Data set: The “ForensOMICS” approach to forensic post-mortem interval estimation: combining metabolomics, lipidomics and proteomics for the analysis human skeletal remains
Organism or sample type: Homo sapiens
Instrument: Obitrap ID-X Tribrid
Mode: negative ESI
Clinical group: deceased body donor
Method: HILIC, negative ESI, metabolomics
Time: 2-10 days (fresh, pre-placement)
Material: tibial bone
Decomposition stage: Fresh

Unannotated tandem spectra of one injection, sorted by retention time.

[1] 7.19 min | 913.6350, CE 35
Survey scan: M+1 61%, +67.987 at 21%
strong (>30%): 281.247 581.403 845.646 913.635
medium (5-30%): 163.112 181.122 190.994 199.194 201.133 207.101 225.112 238.925 243.123 255.231 867.599

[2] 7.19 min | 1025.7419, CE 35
strong (>30%): 154.808 274.320 281.247 283.263 309.206 365.949 467.749

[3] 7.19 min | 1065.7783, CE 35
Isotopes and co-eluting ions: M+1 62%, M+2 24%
strong (>30%): 181.814 245.913 271.044 281.247 557.987 613.206
medium (5-30%): 108.863 112.944 127.923

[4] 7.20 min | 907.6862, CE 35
strong (>30%): 115.076 255.231 281.247 726.173 765.583 861.641 907.682
medium (5-30%): 115.904 132.897 183.233 205.939 253.958 299.358 312.234 346.718 443.177 563.877

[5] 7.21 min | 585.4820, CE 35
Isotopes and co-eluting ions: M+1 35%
strong (>30%): 96.981 116.068 116.103 119.152 139.006 158.888 239.045 298.959 341.178 378.066 421.353 477.830
medium (5-30%): 84.108

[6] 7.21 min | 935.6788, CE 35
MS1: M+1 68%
strong (>30%): 95.114 113.040 114.992 129.129 130.848 133.880 156.991 227.200 239.886 342.386 407.782 473.299 503.224 503.266 624.647 673.219 787.996

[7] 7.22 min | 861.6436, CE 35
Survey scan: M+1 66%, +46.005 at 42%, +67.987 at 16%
strong (>30%): 281.247 817.620
medium (5-30%): 124.078 155.047 222.849 255.232 280.010 386.176 436.453 599.407 647.042 692.152 778.592

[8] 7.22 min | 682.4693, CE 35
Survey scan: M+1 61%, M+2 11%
strong (>30%): 100.933 115.920 158.974
medium (5-30%): 305.789
weak (<5%): 98.094 129.047 138.910 412.103 567.462

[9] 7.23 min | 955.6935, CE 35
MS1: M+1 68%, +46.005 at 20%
strong (>30%): 103.975 129.102 132.044 133.974 141.819 159.860 162.154 172.930 193.776 224.961 255.232 405.674 461.479 555.384 642.891 648.566 831.988 887.624 898.473 909.648

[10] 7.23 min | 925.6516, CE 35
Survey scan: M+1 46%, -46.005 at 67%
strong (>30%): 108.052 139.079 156.903 208.188 223.171 308.662 424.237 552.311 636.792

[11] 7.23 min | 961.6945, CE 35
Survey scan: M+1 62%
strong (>30%): 253.216 293.211
medium (5-30%): 97.925 98.125 102.086 107.855 113.097 125.107 154.067 209.192 255.232 267.085 281.245 291.195 295.226 309.207 408.453 457.182 457.256 521.838 789.823 915.695

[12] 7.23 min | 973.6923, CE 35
strong (>30%): 281.248 795.562 843.631
medium (5-30%): 102.951 122.023 128.143 231.225 255.232 487.215 549.031 612.351

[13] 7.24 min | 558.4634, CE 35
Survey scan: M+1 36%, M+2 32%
strong (>30%): 87.905 122.966 278.961 316.101 354.792 358.326 558.462

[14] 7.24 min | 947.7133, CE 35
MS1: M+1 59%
strong (>30%): 255.231 281.247 290.007 740.878 763.601 777.586 819.634
medium (5-30%): 138.842 209.861 309.828 470.979

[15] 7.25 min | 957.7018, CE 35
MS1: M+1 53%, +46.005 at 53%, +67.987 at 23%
strong (>30%): 255.231 281.247 913.706 957.711
medium (5-30%): 99.869 102.964 171.102 173.788 194.210 359.028 548.506 571.649 606.154 707.005 800.605

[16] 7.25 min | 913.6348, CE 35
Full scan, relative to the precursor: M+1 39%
strong (>30%): 281.247 845.646 867.599 913.638
medium (5-30%): 142.996 181.122 239.869 336.864 358.032 534.339 592.749 662.270 723.900 807.780

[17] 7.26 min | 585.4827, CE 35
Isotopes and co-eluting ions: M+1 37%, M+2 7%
strong (>30%): 109.969 139.007 228.246 270.082 276.220 283.264 364.922 396.988 407.106 475.458 530.103 541.342 561.141

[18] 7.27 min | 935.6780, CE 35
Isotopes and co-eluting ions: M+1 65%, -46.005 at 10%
strong (>30%): 107.971 151.143 158.003 178.207 227.200 255.232 468.353 532.669 622.209 631.710 838.098 884.962

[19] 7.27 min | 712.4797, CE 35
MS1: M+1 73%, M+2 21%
strong (>30%): 100.934 115.921 158.976
medium (5-30%): 99.126 101.115 113.147 251.053 265.263 272.251 310.040 320.812

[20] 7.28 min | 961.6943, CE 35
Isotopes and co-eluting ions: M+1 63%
strong (>30%): 253.216 293.210
medium (5-30%): 104.085 112.114 119.951 120.030 174.955 221.877 255.232 281.247 291.194 295.226 311.372 334.199 409.795 443.966 785.358

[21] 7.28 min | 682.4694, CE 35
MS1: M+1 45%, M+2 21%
strong (>30%): 100.933 115.920 158.974
weak (<5%): 348.799 534.272

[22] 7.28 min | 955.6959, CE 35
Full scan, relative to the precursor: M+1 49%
strong (>30%): 777.546 909.647
medium (5-30%): 126.843 137.156 177.950 233.169 327.218 399.765 613.774 615.203 629.767 648.470 735.362

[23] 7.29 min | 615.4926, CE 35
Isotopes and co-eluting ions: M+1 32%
strong (>30%): 173.409
medium (5-30%): 88.937 99.432 105.405 145.322 173.400 180.692 182.001 270.538 314.009 318.461

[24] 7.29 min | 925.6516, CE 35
strong (>30%): 96.003 103.929 112.991 128.048 134.145 154.935 168.998 183.100 192.828 246.065 257.239 260.141 280.824 281.247 326.266 329.229 517.883

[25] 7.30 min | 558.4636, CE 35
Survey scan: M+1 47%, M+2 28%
strong (>30%): 199.996 310.172 348.059 412.384 459.383

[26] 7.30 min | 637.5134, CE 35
strong (>30%): 84.009 112.985 552.498
medium (5-30%): 112.951 121.081 127.018 185.904 238.896 314.355 558.347 603.336 612.485

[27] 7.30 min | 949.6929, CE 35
strong (>30%): 148.969 255.231 265.980 273.178 281.247 552.556 819.628 949.696
medium (5-30%): 98.117 99.052 110.857 112.885 192.028 202.864 205.256 207.069 280.210

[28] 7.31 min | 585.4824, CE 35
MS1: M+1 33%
strong (>30%): 139.006 185.820 194.876 316.124 326.056 381.953

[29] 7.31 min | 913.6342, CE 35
strong (>30%): 225.111 281.248 289.197 312.885 513.225 567.379 845.646 867.599
medium (5-30%): 93.007 103.920 158.974 161.983 163.112

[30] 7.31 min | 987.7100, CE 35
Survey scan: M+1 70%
strong (>30%): 279.231 281.247 293.210
medium (5-30%): 118.834 122.073 237.192 295.226 419.726 425.007 498.303 648.503 893.793 921.568

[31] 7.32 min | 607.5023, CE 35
strong (>30%): 223.133 337.164
medium (5-30%): 195.138 206.057 219.138 247.133 252.168 263.128 267.268 280.094 291.123 493.676 504.344 561.414 585.177
weak (<5%): 281.248 432.524

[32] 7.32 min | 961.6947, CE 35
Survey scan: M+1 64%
strong (>30%): 253.216 255.231 281.247 293.211
medium (5-30%): 106.988 108.911 152.102 291.196 295.227 416.993 651.477

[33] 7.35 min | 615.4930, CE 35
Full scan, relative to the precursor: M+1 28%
strong (>30%): 177.801 338.171 382.806 403.652 585.542

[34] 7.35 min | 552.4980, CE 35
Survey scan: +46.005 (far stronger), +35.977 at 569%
strong (>30%): 92.898 162.973 252.822 329.041 552.498

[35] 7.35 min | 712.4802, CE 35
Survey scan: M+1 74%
strong (>30%): 81.939 100.934 108.880 115.921 122.946 158.975 287.317 424.683 449.387 527.817 545.101 588.022

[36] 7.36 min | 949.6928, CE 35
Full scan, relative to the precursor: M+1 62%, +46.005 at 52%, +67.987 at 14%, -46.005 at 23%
strong (>30%): 255.231 281.247 949.686
medium (5-30%): 95.953 156.957 265.955 286.242 308.228 723.660 942.445

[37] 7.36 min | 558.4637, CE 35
strong (>30%): 138.158 147.163 230.265 260.173 326.284 375.364 398.662

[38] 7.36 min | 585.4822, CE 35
strong (>30%): 85.086 139.006 163.157 283.869 305.756 460.102 463.492

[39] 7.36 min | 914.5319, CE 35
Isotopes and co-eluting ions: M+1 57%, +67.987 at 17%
strong (>30%): 112.985
medium (5-30%): 101.012 102.924 104.134 105.869 128.129 149.109 179.224 208.035 246.124 256.284 282.009 367.110 761.668 783.867

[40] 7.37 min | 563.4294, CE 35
strong (>30%): 563.429
medium (5-30%): 99.856 107.987 114.124 170.802 216.257 324.874 370.375 490.827

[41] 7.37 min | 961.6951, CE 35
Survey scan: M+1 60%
strong (>30%): 253.216 255.231 281.247 293.210 295.226
medium (5-30%): 132.927 139.981 153.928 157.887 181.997 220.133 222.752 261.277 319.342 366.253 802.503 839.779

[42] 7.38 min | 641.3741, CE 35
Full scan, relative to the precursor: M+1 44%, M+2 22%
strong (>30%): 465.271 506.320 507.318 597.368
medium (5-30%): 305.360 383.261 505.324 576.949

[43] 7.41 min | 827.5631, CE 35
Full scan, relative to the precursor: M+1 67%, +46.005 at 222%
strong (>30%): 96.959 281.248 359.386 424.697 428.219 827.563
medium (5-30%): 95.005 99.886 127.111

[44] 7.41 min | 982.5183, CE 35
strong (>30%): 112.985 144.899 145.125 156.148 159.085 255.232 303.947 308.246 398.802 560.057 602.903
medium (5-30%): 101.866 105.889 110.079 111.927 135.948

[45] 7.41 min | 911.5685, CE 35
strong (>30%): 112.985 715.571
medium (5-30%): 162.797 180.972 185.800 192.114 194.004 255.231 299.813 386.019 470.722 481.809 527.062 610.673 618.724 707.212 839.410 895.873

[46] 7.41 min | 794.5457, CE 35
strong (>30%): 111.081 281.247 748.578
medium (5-30%): 173.081 225.112 229.107 247.117 253.215 254.219 255.232 256.235 282.250 483.329 484.334 511.361 512.365 556.392 744.552
weak (<5%): 155.107 174.084 211.096 747.570

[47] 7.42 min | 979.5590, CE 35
strong (>30%): 112.985 160.050 184.894 237.903 325.780 406.693 509.464 899.025

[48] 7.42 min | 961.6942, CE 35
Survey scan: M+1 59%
strong (>30%): 219.015 250.188 253.216 255.231 261.916 270.120 281.247 291.193 293.211 369.394 372.775 382.112 716.707 770.201 851.376
medium (5-30%): 98.120 106.064 136.145 154.856 219.782

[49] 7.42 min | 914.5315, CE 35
strong (>30%): 112.985 181.122 281.247 282.250 846.650 868.603
medium (5-30%): 112.989 127.992 135.936 149.879 159.015 159.943 225.112 243.121 250.301 358.838 406.000 489.665 581.399 605.272 647.089 721.876

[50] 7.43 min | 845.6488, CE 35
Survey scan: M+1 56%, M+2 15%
strong (>30%): 281.247 581.403 845.647
medium (5-30%): 163.112 181.122 199.133 207.101 225.112 243.122 317.159
weak (<5%): 93.963 99.008 112.985 125.096 179.107 197.117 255.231 283.262 299.148 463.375 579.385 717.579

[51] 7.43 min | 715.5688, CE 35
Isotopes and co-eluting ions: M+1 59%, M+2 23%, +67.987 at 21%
strong (>30%): 140.909 144.897 321.699 561.485 637.319 648.674

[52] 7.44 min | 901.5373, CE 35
strong (>30%): 104.984 159.889 192.156 201.860 216.997 226.007 319.827 347.430 348.896 406.414 504.366 549.128 576.257 788.481

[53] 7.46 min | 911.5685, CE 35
strong (>30%): 112.985 180.972 715.574
medium (5-30%): 110.094 117.098 120.156 124.102 138.098 255.232 431.905 548.229

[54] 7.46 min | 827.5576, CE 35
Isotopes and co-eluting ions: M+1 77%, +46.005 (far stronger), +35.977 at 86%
strong (>30%): 96.959 767.606 827.564
medium (5-30%): 89.092 94.089 96.969 116.906 161.931 525.931

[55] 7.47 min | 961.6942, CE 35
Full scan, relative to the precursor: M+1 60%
strong (>30%): 255.232 281.247
medium (5-30%): 120.107 132.990 163.167 210.065 235.924 253.216 297.204 408.766 411.059 525.611 548.479 551.587 915.653

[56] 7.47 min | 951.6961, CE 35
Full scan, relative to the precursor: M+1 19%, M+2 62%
strong (>30%): 951.694
medium (5-30%): 255.232 281.247 426.242 468.848 507.536 598.551 826.633 900.623
weak (<5%): 104.983 105.868 128.076 524.940

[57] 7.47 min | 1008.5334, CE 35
strong (>30%): 112.985 135.022 168.821 180.972 197.062 210.778 306.039 449.783 490.966 503.422 622.828 643.778 687.838 747.310 792.697 834.741
medium (5-30%): 135.833 167.854 203.261

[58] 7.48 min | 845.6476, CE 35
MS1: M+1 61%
strong (>30%): 281.247 282.250 583.413
medium (5-30%): 126.116 163.131 178.924 181.122 183.138 209.857 225.112 226.115 243.122 255.232 274.262 286.195 288.119 415.273 439.459 475.819 582.404 783.347 783.576

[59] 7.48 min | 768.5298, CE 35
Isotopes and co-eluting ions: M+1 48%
strong (>30%): 255.231 716.576 722.563
medium (5-30%): 92.983 93.958 94.934 96.874 103.884 111.081 112.043 115.962 127.136 138.947 168.042 357.056 395.716 539.219 648.506 685.962

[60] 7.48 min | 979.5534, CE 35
strong (>30%): 111.883 112.985 118.071 118.154 144.990 186.241 230.821 255.232 280.901 523.226 857.344 919.676

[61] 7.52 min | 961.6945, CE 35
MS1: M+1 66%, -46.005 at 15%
strong (>30%): 255.232 281.247
medium (5-30%): 99.039 101.885 134.076 259.166 282.250 295.227 333.138 359.936 440.499 621.183 796.291 924.569

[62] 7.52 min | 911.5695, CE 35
strong (>30%): 112.985 153.019 180.972 212.221 250.281 414.172 532.572 715.579 757.723 772.320 774.282 775.529 908.152
medium (5-30%): 97.931 110.886 116.092 127.938

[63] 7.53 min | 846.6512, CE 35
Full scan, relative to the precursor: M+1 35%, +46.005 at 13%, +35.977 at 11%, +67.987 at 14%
strong (>30%): 281.247 282.251 583.413
medium (5-30%): 102.081 114.849 163.112 172.052 228.854 297.986 320.889 456.337 674.525 836.578
